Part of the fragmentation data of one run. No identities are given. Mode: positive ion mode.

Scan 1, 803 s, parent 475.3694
50-100%: 249.182
15-50%: 250.183
0-15%: 251.178, 175.837, 429.325, 247.163, 235.143, 417.847, 163.977, 112.102, 209.187, 207.170, 357.763, 248.156, 421.353, 472.403, 473.294, 135.119, 437.159, 241.841, 312.248, 335.243, 418.282, 473.195, 457.119, 416.093

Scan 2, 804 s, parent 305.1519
50-100%: 305.156
15-50%: 249.179
0-15%: 217.851, 92.899, 147.972, 281.905, 127.076, 288.108, 159.130, 144.839, 287.159, 113.868, 148.117, 243.944, 154.047, 212.880, 207.183, 156.988, 172.857, 199.256, 102.056, 112.127, 140.106, 190.870, 244.753, 302.194, 303.180

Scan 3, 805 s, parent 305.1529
50-100%: 305.155
0-15%: 249.184, 208.891, 250.916, 121.059, 153.161, 209.113, 303.109, 280.733, 149.024, 303.081, 197.893, 257.037

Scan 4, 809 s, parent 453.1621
50-100%: 453.167
15-50%: 249.180
0-15%: 363.174, 317.717, 319.087, 355.170, 44.960, 135.115, 300.136, 250.954, 326.040, 210.190, 218.892, 232.902, 389.919, 128.988, 287.935, 63.984, 239.152, 418.339, 312.108, 336.075, 441.042, 249.091, 383.906, 433.525, 387.945, 405.855

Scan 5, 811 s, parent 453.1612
50-100%: 236.204, 239.165, 369.892, 411.075, 249.188, 105.070, 175.014, 429.234, 226.163, 428.822, 429.090, 296.907, 451.281, 240.166, 346.847, 265.249, 255.194, 384.320, 140.963, 427.467, 391.974, 451.211, 224.887, 316.143, 357.910, 371.011, 262.998, 232.171

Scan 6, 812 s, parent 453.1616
50-100%: 453.166
0-15%: 397.803, 284.101, 164.929, 398.109, 195.924, 239.160, 330.298, 279.857, 379.202, 356.311

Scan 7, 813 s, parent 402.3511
50-100%: 283.263, 402.357
15-50%: 284.262
0-15%: 285.268, 127.107, 317.252, 382.752, 188.947, 341.176, 357.021, 228.068, 214.999, 261.270, 400.380, 120.098, 237.177, 255.836, 325.691, 146.911, 333.860, 277.246, 371.263, 330.016, 378.973, 265.862, 384.292, 165.047

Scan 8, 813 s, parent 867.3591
50-100%: 453.167
15-50%: 454.170, 455.165
0-15%: 437.196, 443.775, 495.821, 452.887, 271.224, 387.165, 454.077, 152.077, 254.012, 446.770, 521.777, 221.077, 261.232, 429.803, 452.679, 456.273, 315.772, 457.164, 472.662, 159.190, 333.849, 259.873, 452.281, 495.148, 229.028

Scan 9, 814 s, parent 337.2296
50-100%: 337.234
0-15%: 239.163, 236.087, 317.086, 213.080, 296.718, 191.177, 299.085, 257.159, 276.196, 300.194, 203.100, 215.124, 157.018, 169.057, 115.957, 335.223, 237.052, 245.083, 238.085, 106.943, 147.099, 164.074, 252.062, 169.959, 320.867, 141.953, 175.146

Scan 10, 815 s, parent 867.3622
50-100%: 453.165
15-50%: 454.169
0-15%: 455.170, 437.198, 243.903, 336.859, 254.872, 371.942, 105.979, 207.151, 452.253, 401.001, 638.224, 623.864, 421.083, 438.458, 332.105, 201.027, 374.996, 439.287, 203.257, 255.235, 299.288, 668.235, 283.863, 454.315, 538.092, 283.055

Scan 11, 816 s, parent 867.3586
50-100%: 453.165
15-50%: 454.169
0-15%: 455.168, 456.168, 352.261, 453.839, 455.435, 459.168, 143.949, 749.828, 381.946, 423.988, 454.021, 790.623, 339.076, 824.078, 99.098, 784.178, 279.976, 443.934, 452.990, 666.476, 494.660, 683.826, 434.353, 437.203, 455.877, 453.271

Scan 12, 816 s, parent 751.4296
50-100%: 337.234
15-50%: 437.192, 338.238
0-15%: 438.197, 339.238, 340.241, 432.522, 749.539, 499.279, 338.114, 381.176, 238.076, 398.208, 222.998, 337.916, 132.988, 188.225, 269.809, 313.011, 138.881, 233.036, 736.578, 223.834, 249.172, 288.337, 304.916, 181.136, 243.145

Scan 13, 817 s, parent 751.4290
50-100%: 337.234
15-50%: 437.193
0-15%: 338.236, 438.196, 339.242, 439.203, 350.388, 272.262, 215.787, 338.312, 119.085, 276.143, 336.888, 331.297, 53.898, 338.135, 370.010, 102.968, 275.260, 281.857, 323.349, 655.408, 173.087, 250.090, 620.250, 260.739, 173.962, 182.155

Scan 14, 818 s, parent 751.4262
50-100%: 337.233
15-50%: 338.238, 437.191
0-15%: 438.198, 305.835, 221.962, 337.186, 244.084, 298.149, 339.230, 85.881, 298.820, 364.977, 749.535, 225.926, 412.691, 180.002, 269.966, 463.846, 597.391, 663.945, 485.267, 137.098, 220.937, 236.194, 336.257, 439.189, 496.127

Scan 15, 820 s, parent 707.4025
50-100%: 437.194
15-50%: 438.197
0-15%: 293.204, 357.653, 187.909, 502.246, 385.096, 428.084, 635.888, 319.952, 195.000, 367.152, 438.300, 303.119, 436.451, 449.310, 180.165, 439.196, 441.138, 188.988, 239.239, 304.121, 382.675, 394.484, 430.121, 440.933, 576.269, 243.938

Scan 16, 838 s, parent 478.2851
50-100%: 337.274
15-50%: 338.270, 335.258, 421.366
0-15%: 321.324, 418.131, 175.151, 297.743, 133.098, 319.312, 95.088, 254.805, 325.260, 415.400, 109.096, 216.060, 302.942, 214.943, 225.143, 295.361, 424.389, 476.264, 123.111, 306.276, 370.887, 422.988, 163.903, 200.930

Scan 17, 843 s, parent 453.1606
50-100%: 453.165
0-15%: 303.056, 384.756, 451.400, 388.709, 311.288, 389.435, 130.966, 228.895, 399.798, 401.467, 358.308, 411.208, 135.117, 379.298, 351.200, 102.054

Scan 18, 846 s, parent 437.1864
50-100%: 437.191
0-15%: 421.360, 352.074, 326.072, 389.962, 266.323, 120.034, 424.230, 397.751, 111.071, 183.043, 239.164, 342.136, 97.969, 435.258, 210.184, 435.363, 158.957, 315.315, 321.770, 422.353, 284.202, 415.222, 421.279, 190.171, 208.138, 322.112, 339.337

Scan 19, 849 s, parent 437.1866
50-100%: 437.189
15-50%: 383.312
0-15%: 402.860, 421.354, 384.310, 297.153, 296.909, 144.965, 268.770, 317.843, 395.246, 395.942, 150.967, 420.139, 169.818, 281.109, 365.205, 380.966, 256.084, 310.267, 337.169, 354.007, 166.035, 265.796, 396.010, 349.970, 366.796, 379.266

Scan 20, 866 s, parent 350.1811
50-100%: 350.182
15-50%: 133.153, 203.862, 335.262, 243.210, 149.139, 329.312, 76.915, 258.867, 187.140, 311.118, 98.973, 190.867, 315.278, 348.384, 133.096, 161.133, 56.934, 91.097, 109.100, 119.060, 192.217, 265.869, 281.902, 324.103, 347.237, 251.835, 297.264

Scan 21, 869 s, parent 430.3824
50-100%: 430.388, 311.293
15-50%: 312.296
0-15%: 313.305, 410.387, 427.389, 359.882, 222.969, 149.127, 160.058, 279.870, 407.027, 109.102, 260.959, 293.225, 309.886, 310.910, 312.358, 333.777, 338.652, 357.180, 147.846, 210.996, 390.824, 184.863, 322.260, 276.034, 211.098

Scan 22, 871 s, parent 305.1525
50-100%: 305.156
0-15%: 303.147, 154.972, 151.053, 187.194, 281.861, 226.899, 199.885, 281.200, 284.863, 139.015, 190.880, 225.917, 172.859, 239.140, 262.852, 133.077, 281.019, 92.127, 153.053, 276.119

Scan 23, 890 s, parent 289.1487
50-100%: 289.152
15-50%: 233.092
0-15%: 251.099, 178.114, 235.098, 157.915, 257.105, 177.029, 265.905, 270.059, 211.104, 215.227, 144.135

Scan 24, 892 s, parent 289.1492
50-100%: 289.153
15-50%: 233.089
0-15%: 177.032, 141.074, 234.087, 176.854, 160.133, 122.093, 243.009, 121.970, 232.993, 109.102, 185.038, 158.829, 146.109, 251.099, 124.116, 206.908, 207.989, 183.027, 196.191, 178.039, 233.142, 212.990, 241.732, 249.138, 251.866, 283.769

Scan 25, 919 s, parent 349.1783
50-100%: 349.181
0-15%: 306.816, 143.068, 262.126, 195.859, 308.866, 210.778, 230.151, 334.928, 213.004, 252.209, 328.022, 346.886, 346.975, 347.260, 208.913, 287.897, 346.238, 228.004, 340.135, 347.222, 305.872

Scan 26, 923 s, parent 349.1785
50-100%: 349.183
0-15%: 213.039, 213.851, 347.232, 278.879, 307.162, 314.874, 347.262, 209.023, 252.811, 317.255, 285.092, 333.271, 347.319, 347.191

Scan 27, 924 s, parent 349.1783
50-100%: 349.182
0-15%: 138.957, 260.127, 325.351, 118.895, 197.946, 294.850, 134.064, 277.889, 328.947, 271.749, 291.224, 265.142, 325.157, 180.128, 220.997, 347.195

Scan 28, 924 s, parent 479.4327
50-100%: 461.428
15-50%: 462.427, 421.367, 321.327, 463.429, 423.370, 477.325, 125.106
0-15%: 103.056, 227.155, 263.818, 156.929, 225.207, 263.237, 156.030, 159.007, 207.140, 415.118, 365.298, 184.057, 242.176, 266.086, 71.073, 363.660, 277.780, 477.444, 161.148, 169.078

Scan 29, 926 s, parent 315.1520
50-100%: 315.156
15-50%: 171.002
0-15%: 270.212, 165.050, 231.138, 109.027, 274.001, 66.029, 174.988, 256.910, 227.041, 136.942, 175.035, 313.209, 313.371, 267.969, 216.106, 223.876

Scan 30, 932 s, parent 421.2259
50-100%: 221.055, 419.185, 321.134
15-50%: 367.293, 377.103, 283.336, 149.022, 192.029, 238.015, 322.132, 308.758, 158.974, 336.173, 146.981, 335.221, 238.992, 352.866, 361.234, 418.392, 210.999, 419.269

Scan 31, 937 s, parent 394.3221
50-100%: 392.311
15-50%: 243.117, 46.923, 175.973
0-15%: 218.859, 214.179, 307.838, 351.692, 194.996, 198.999, 187.959, 293.206, 283.889, 321.315, 323.789, 122.049, 251.170, 269.175, 374.976, 392.066

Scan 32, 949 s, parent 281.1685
50-100%: 149.023
15-50%: 150.026, 121.025
0-15%: 118.951, 151.028, 136.939, 150.047, 251.036, 263.238, 129.135, 51.968, 205.077, 163.147, 55.901, 202.962, 240.104, 158.112, 177.106, 191.172, 219.184, 52.014, 207.051, 92.084, 153.055, 235.168, 279.218, 52.977, 116.992

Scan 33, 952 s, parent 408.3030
50-100%: 201.928, 250.869, 207.032, 305.853, 292.901, 192.026, 206.150, 221.180, 175.091, 230.963, 217.205, 237.119, 300.923, 350.251, 96.088, 279.790, 200.920, 300.067, 342.988, 350.113, 406.296, 393.321

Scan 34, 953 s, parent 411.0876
50-100%: 408.297, 371.161, 409.318, 301.041, 409.186, 129.985, 341.254, 203.178, 208.075, 111.082, 160.951, 333.272, 343.224, 346.281
15-50%: 138.139, 174.994, 319.799, 335.911, 350.199, 158.088, 318.029, 408.269, 152.038, 319.191, 378.466, 409.374, 268.739, 317.309

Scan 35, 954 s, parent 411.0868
50-100%: 411.091
0-15%: 210.189, 175.119, 148.064, 386.335, 392.276, 163.144, 151.048, 343.112, 205.193, 348.813, 263.236, 193.155, 241.194, 366.252, 293.978, 372.157, 342.235, 396.938, 306.207, 369.187, 291.261, 355.248, 371.155, 409.203

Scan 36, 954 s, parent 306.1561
50-100%: 306.155, 149.022
15-50%: 210.967, 179.082, 239.133, 129.092, 302.305, 273.118, 116.100, 150.034, 136.983, 175.151, 261.141, 228.991, 257.877, 273.174, 304.371, 225.908, 288.212, 178.970, 202.922, 243.207, 260.890, 288.759, 304.176
0-15%: 149.119, 206.968

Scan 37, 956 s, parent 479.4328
50-100%: 479.437
15-50%: 461.427, 462.430, 421.358
0-15%: 125.110, 321.321, 422.360, 477.408, 423.362, 225.140, 463.433, 301.132, 424.391, 459.207, 226.138, 265.259, 142.076, 237.156, 420.320, 198.111, 290.735, 172.018, 307.222, 157.078, 165.122, 421.276, 337.262, 441.288

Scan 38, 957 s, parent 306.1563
50-100%: 306.160, 149.021
15-50%: 283.231, 161.067, 260.866, 291.714, 107.085, 103.030, 145.948, 121.025, 177.096, 291.092, 150.024, 167.035, 211.761, 301.138, 270.017, 151.849, 200.148
0-15%: 271.336, 198.050, 228.875, 302.233, 121.060, 304.141

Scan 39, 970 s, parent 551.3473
50-100%: 494.790, 549.194, 549.353, 431.522, 450.991, 532.297, 233.994, 173.077, 337.147, 386.168, 186.091, 303.130, 521.337, 436.373, 451.325, 549.493, 548.429, 277.216, 465.228

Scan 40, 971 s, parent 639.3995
50-100%: 539.476, 363.175, 158.967, 237.144, 553.092, 553.291, 631.311, 441.825, 637.321, 226.949, 376.205, 410.851, 622.684, 243.109, 594.249, 287.160, 600.549, 637.104, 199.087, 514.286, 584.393, 297.251, 300.730, 352.897, 621.423, 171.119, 477.514, 554.291

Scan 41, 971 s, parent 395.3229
50-100%: 393.207
15-50%: 392.307
0-15%: 311.241, 393.260, 224.154, 242.173, 331.168, 218.166, 237.163, 353.185, 155.082, 207.115, 125.129, 47.039, 293.221, 208.118, 269.180, 333.290, 146.075, 297.216, 336.269, 377.320, 231.169, 261.129, 283.224, 291.867, 279.179, 141.058

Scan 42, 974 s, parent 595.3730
50-100%: 595.382
0-15%: 469.251, 509.276, 382.282, 331.232, 383.836, 593.263, 287.156, 411.876, 155.071, 550.556, 331.174, 377.305, 200.109, 241.191, 342.269, 183.110, 301.144, 214.119, 287.179, 525.312, 215.113, 392.131, 578.924, 171.064, 306.796, 455.024, 457.264

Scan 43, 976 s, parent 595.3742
50-100%: 595.383
0-15%: 509.276, 510.274, 281.307, 476.770, 202.078, 324.838, 261.091, 534.448, 155.068, 200.103, 281.087, 552.173, 411.036, 127.038, 214.122, 199.093, 239.097, 265.969, 271.133, 347.172, 589.600, 593.380, 552.029, 576.160, 215.085, 218.954, 243.121

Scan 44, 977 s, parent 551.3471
50-100%: 551.354
0-15%: 465.243, 253.990, 465.400, 199.097, 200.102, 275.132, 498.284, 171.069, 243.120, 353.076, 189.163, 316.115, 369.322, 274.140, 476.165, 186.081, 226.948, 240.123, 215.093, 381.096, 466.246, 329.301, 425.223, 549.572, 361.761, 411.347, 303.150

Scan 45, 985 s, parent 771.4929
50-100%: 771.496
15-50%: 226.955
0-15%: 494.284, 519.288, 352.247, 566.886, 756.565, 533.880, 495.286, 89.942, 520.273, 735.460, 442.296, 493.273, 194.112, 375.231, 165.110, 171.113, 242.844, 158.959, 278.041, 430.917, 654.888, 425.304, 136.069, 340.199, 367.098, 289.115

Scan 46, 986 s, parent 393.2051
50-100%: 393.207
15-50%: 391.314
0-15%: 176.193, 391.225, 382.421, 271.149, 265.819, 319.261, 309.174, 313.170, 263.120, 391.134, 306.872, 331.192, 346.053, 319.318, 167.006, 391.264

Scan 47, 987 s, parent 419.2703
50-100%: 419.275
0-15%: 375.293, 86.967, 293.122, 201.094, 149.024, 236.231, 417.216, 249.895, 272.067, 128.146, 285.303, 183.102, 339.172, 408.662, 369.442, 304.972, 268.856, 123.120, 385.819, 329.839, 331.192, 349.189, 364.195, 158.994, 55.964

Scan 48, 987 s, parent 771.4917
50-100%: 771.502
15-50%: 493.276
0-15%: 494.282, 519.286, 158.963, 495.289, 133.096, 520.303, 498.888, 516.308, 336.260, 310.931, 185.042, 335.261, 352.253, 670.624, 489.156, 313.265, 184.070, 430.915, 471.278, 127.042, 327.057, 347.785, 382.655, 515.725, 539.367, 248.149

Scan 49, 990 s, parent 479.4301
50-100%: 479.436, 461.422
15-50%: 462.432, 421.356
0-15%: 423.369, 225.137, 441.285, 198.132, 421.665, 364.253, 339.229, 273.864, 374.266, 476.305, 99.059, 227.138, 397.242, 414.158, 456.257, 377.245, 126.112, 298.811, 417.832, 226.141, 403.994, 169.077, 297.107, 337.278

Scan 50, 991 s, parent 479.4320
50-100%: 479.436
15-50%: 461.423, 462.425, 225.137, 424.373
0-15%: 321.321, 421.355, 125.107, 423.365, 463.423, 58.078, 100.858, 226.139, 344.336, 460.275, 101.038, 173.075, 419.359, 459.328, 115.054, 206.890, 476.301, 173.005, 261.134, 118.073, 209.129, 349.229, 126.112

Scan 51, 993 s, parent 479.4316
50-100%: 479.433
15-50%: 461.427, 462.430, 463.437, 421.360, 225.140
0-15%: 125.107, 321.329, 402.288, 154.049, 423.382, 161.066, 426.872, 472.551, 129.986, 323.348, 400.226, 477.311, 477.423, 129.073, 229.108, 417.239, 461.484, 405.343, 473.331, 173.128, 189.850, 424.831

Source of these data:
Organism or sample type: Peltigera hymenina (lichen)
Mass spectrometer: maXis
Method: UHPLC C18, Maxis Q-TOF, positive ESI
Material: lichen surface scrape
Extract: 50:50 acetonitrile/water
Study: Peltigera sp Lichen Average Surface Scrape
